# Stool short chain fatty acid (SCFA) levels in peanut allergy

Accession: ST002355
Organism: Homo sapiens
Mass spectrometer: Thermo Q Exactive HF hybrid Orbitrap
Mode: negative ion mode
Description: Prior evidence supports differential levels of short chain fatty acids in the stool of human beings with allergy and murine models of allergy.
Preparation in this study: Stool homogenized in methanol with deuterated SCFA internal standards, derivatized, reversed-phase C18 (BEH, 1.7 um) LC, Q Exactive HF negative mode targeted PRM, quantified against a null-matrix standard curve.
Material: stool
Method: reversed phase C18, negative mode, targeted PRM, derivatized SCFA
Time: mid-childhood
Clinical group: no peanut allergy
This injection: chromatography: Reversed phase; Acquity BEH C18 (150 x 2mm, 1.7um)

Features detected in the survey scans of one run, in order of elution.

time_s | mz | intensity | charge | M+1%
262 | 239.8970 | 6.0e3 | - | -
262 | 154.0138 | 8.2e3 | - | -
262 | 227.9667 | 7.4e3 | - | -
262 | 291.0078 | 6.7e3 | - | -
263 | 180.9230 | 8.5e3 | - | -
263 | 200.9193 | 6.5e3 | - | -
263 | 205.7871 | 6.0e3 | - | -
263 | 344.8224 | 1.1e4 | - | -
263 | 218.9822 | 1.1e4 | - | -
263 | 492.8065 | 9.0e3 | - | -
263 | 184.0247 | 8.5e3 | - | -
263 | 445.8322 | 8.2e3 | - | -
263 | 210.8340 | 6.9e3 | - | -
263 | 163.8462 | 1.5e4 | - | -
263 | 410.8131 | 1.3e4 | - | -
263 | 187.8939 | 1.0e4 | - | -
263 | 363.8700 | 7.6e3 | - | -
263 | 333.9300 | 6.9e3 | - | -
264 | 259.8826 | 7.3e3 | - | -
264 | 429.8602 | 7.0e3 | - | -
264 | 380.0718 | 6.1e3 | - | -
264 | 496.2323 | 2.0e4 | - | -
264 | 225.8461 | 7.9e3 | - | -
264 | 181.9314 | 7.4e3 | - | -
264 | 188.9072 | 6.6e3 | - | -
264 | 187.0971 | 5.8e3 | - | -
264 | 174.8282 | 7.7e3 | - | -
264 | 288.9369 | 5.9e3 | - | -
264 | 198.9222 | 9.8e3 | - | -
264 | 222.9835 | 8.2e3 | - | -
264 | 211.9079 | 6.6e3 | - | -
264 | 446.9066 | 5.8e3 | - | -
265 | 331.1768 | 1.9e4 | - | -
265 | 207.8790 | 1.5e4 | - | -
265 | 206.9885 | 7.2e3 | - | -
265 | 198.8945 | 6.7e3 | - | -
265 | 304.9177 | 2.0e4 | - | -
265 | 191.8674 | 8.3e3 | - | -
265 | 340.8599 | 7.0e3 | - | -
265 | 173.9440 | 6.4e3 | - | -
265 | 207.9844 | 1.6e4 | - | -
265 | 228.9940 | 7.1e3 | - | -
265 | 253.8270 | 7.0e3 | - | -
265 | 156.9150 | 6.5e3 | - | -
265 | 248.8873 | 6.3e3 | - | -
265 | 177.9404 | 5.9e3 | - | -
266 | 416.8474 | 7.1e3 | - | -
266 | 282.9539 | 2.8e4 | - | -
266 | 214.8592 | 7.0e3 | - | -
266 | 241.9137 | 5.8e3 | - | -
266 | 350.1475 | 1.1e4 | - | -
266 | 242.8874 | 1.1e4 | - | -
266 | 341.0896 | 1.0e4 | - | -
266 | 319.8880 | 8.6e3 | - | -
266 | 228.9636 | 8.2e3 | - | -
266 | 306.0849 | 8.2e3 | - | -
266 | 174.9967 | 8.0e3 | - | -
266 | 412.2065 | 7.9e3 | - | -
266 | 308.9984 | 7.5e3 | - | -
266 | 190.9210 | 6.2e3 | - | -
266 | 255.9186 | 6.2e3 | - | -
266 | 249.0194 | 6.1e3 | - | -
266 | 152.9776 | 6.0e3 | - | -
267 | 168.8356 | 2.4e4 | - | -
267 | 318.8754 | 9.0e3 | - | -
267 | 155.8734 | 6.9e3 | - | -
267 | 200.9329 | 6.9e3 | - | -
267 | 353.8574 | 1.0e4 | - | -
267 | 195.9273 | 7.6e3 | - | -
267 | 383.8575 | 7.5e3 | - | -
267 | 194.0567 | 6.5e3 | - | -
267 | 311.8752 | 6.2e3 | - | -
267 | 313.0876 | 1.3e4 | - | -
267 | 492.8063 | 6.7e3 | - | -
267 | 259.9340 | 6.1e3 | - | -
268 | 411.2031 | 2.8e4 | - | -
268 | 353.8562 | 1.0e4 | - | -
268 | 273.9236 | 1.0e4 | - | -
268 | 174.9145 | 8.7e3 | - | -
268 | 191.0183 | 7.5e3 | - | -
268 | 278.8536 | 8.3e3 | - | -
268 | 199.9360 | 7.8e3 | - | -
268 | 272.9214 | 1.3e4 | - | -
268 | 216.8718 | 1.3e4 | - | -
268 | 330.8392 | 9.0e3 | - | -
268 | 324.8826 | 7.2e3 | - | -
268 | 160.9348 | 3.2e4 | - | -
268 | 234.9343 | 1.8e4 | - | -
268 | 177.8649 | 1.1e4 | - | -
268 | 255.9513 | 6.7e3 | - | -
268 | 288.9369 | 6.2e3 | - | -
269 | 258.8192 | 8.0e3 | - | -
269 | 229.9011 | 6.4e3 | - | -
269 | 261.8798 | 6.0e3 | - | -
269 | 243.8783 | 5.9e3 | - | -
269 | 295.1051 | 1.5e4 | - | -
269 | 276.8798 | 7.5e3 | - | -
269 | 301.8049 | 6.8e3 | - | -
269 | 150.9156 | 6.8e3 | - | -
269 | 375.8629 | 6.4e3 | - | -
269 | 239.0147 | 5.9e3 | - | -
269 | 236.0014 | 1.0e4 | - | -
269 | 155.8734 | 8.1e3 | - | -
269 | 230.9138 | 7.4e3 | - | -
269 | 159.8861 | 7.2e3 | - | -
269 | 340.8599 | 5.9e3 | - | -
270 | 198.9223 | 9.2e3 | - | -
270 | 157.9305 | 7.1e3 | - | -
270 | 308.8753 | 6.7e3 | - | -
270 | 188.9071 | 6.4e3 | - | -
270 | 211.9079 | 5.8e3 | - | -
270 | 320.1004 | 1.5e4 | - | -
270 | 207.9843 | 1.5e4 | - | -
270 | 277.9370 | 7.2e3 | - | -
270 | 369.8616 | 7.1e3 | - | -
270 | 382.8388 | 6.9e3 | - | -
270 | 191.9310 | 6.8e3 | - | -
270 | 166.8939 | 6.7e3 | - | -
270 | 205.8921 | 5.8e3 | - | -
271 | 243.0182 | 7.9e3 | - | -
271 | 191.0184 | 6.8e3 | - | -
271 | 238.8700 | 6.8e3 | - | -
271 | 291.0210 | 6.8e3 | - | -
271 | 164.8355 | 9.8e3 | - | -
271 | 200.9329 | 7.8e3 | - | -
271 | 278.9952 | 6.9e3 | - | -
271 | 248.9000 | 6.3e3 | - | -
271 | 191.9285 | 6.0e3 | - | -
271 | 225.0076 | 3.4e4 | - | -
271 | 232.9149 | 2.5e4 | - | -
271 | 353.8567 | 1.2e4 | - | -
271 | 290.0236 | 9.8e3 | - | -
271 | 172.8314 | 9.7e3 | - | -
271 | 249.0194 | 7.4e3 | - | -
271 | 187.0383 | 6.3e3 | - | -
271 | 248.9804 | 6.3e3 | - | -
271 | 207.8898 | 6.0e3 | - | -
271 | 237.9248 | 1.8e4 | - | -
271 | 291.0078 | 1.0e4 | - | -
271 | 228.9940 | 7.4e3 | - | -
271 | 319.8881 | 6.7e3 | - | -
271 | 173.9958 | 6.2e3 | - | -
272 | 264.8895 | 8.5e3 | - | -
272 | 310.8876 | 6.0e3 | - | -
272 | 266.0898 | 1.3e4 | - | -
272 | 174.9290 | 7.2e3 | - | -
272 | 188.9512 | 5.9e3 | - | -
272 | 235.8602 | 2.9e4 | - | -
272 | 433.8719 | 1.4e4 | - | -
272 | 264.9096 | 7.5e3 | - | -
272 | 429.8602 | 7.0e3 | - | -
272 | 211.9142 | 6.8e3 | - | -
272 | 445.8321 | 5.9e3 | - | -
273 | 326.0998 | 1.3e4 | - | -
273 | 355.8558 | 8.6e3 | - | -
273 | 240.9029 | 7.7e3 | - | -
273 | 366.8701 | 6.6e3 | - | -
273 | 182.9768 | 5.9e3 | - | -
273 | 283.9472 | 2.0e4 | - | -
273 | 161.8492 | 1.5e4 | - | -
273 | 174.8279 | 9.1e3 | - | -
273 | 225.8461 | 7.2e3 | - | -
273 | 336.8912 | 6.7e3 | - | -
273 | 227.9667 | 6.6e3 | - | -
273 | 253.8270 | 6.6e3 | - | -
273 | 252.9952 | 6.0e3 | - | -
273 | 229.9010 | 5.8e3 | - | -
273 | 273.9237 | 9.2e3 | - | -
273 | 156.9246 | 8.4e3 | - | -
273 | 225.0618 | 6.3e3 | - | -
274 | 206.8400 | 1.9e4 | - | -
274 | 240.8708 | 8.5e3 | - | -
274 | 191.9307 | 7.9e3 | - | -
274 | 256.8222 | 6.7e3 | - | -
274 | 259.9340 | 6.6e3 | - | -
274 | 188.9071 | 6.0e3 | - | -
274 | 157.9305 | 6.8e3 | - | -
274 | 266.9242 | 6.7e3 | - | -
274 | 174.8281 | 8.2e3 | - | -
275 | 235.9907 | 3.3e4 | - | -
275 | 353.8571 | 1.3e4 | - | -
275 | 191.0191 | 9.6e3 | - | -
275 | 243.8783 | 6.0e3 | - | -
275 | 276.9920 | 8.6e3 | - | -
275 | 200.9192 | 7.9e3 | - | -
275 | 359.8717 | 7.9e3 | - | -
275 | 195.9129 | 7.0e3 | - | -
275 | 172.8673 | 6.6e3 | - | -
275 | 206.9884 | 8.1e3 | - | -
275 | 265.9510 | 7.5e3 | - | -
275 | 198.8945 | 6.9e3 | - | -
275 | 199.8508 | 6.6e3 | - | -
275 | 299.0163 | 6.5e3 | - | -
275 | 375.8628 | 6.4e3 | - | -
275 | 239.1289 | 6.2e3 | - | -
276 | 293.0615 | 1.9e4 | - | -
276 | 258.8193 | 7.8e3 | - | -
276 | 308.8752 | 6.2e3 | - | -
276 | 235.8626 | 3.3e4 | - | -
276 | 207.8779 | 1.3e4 | - | -
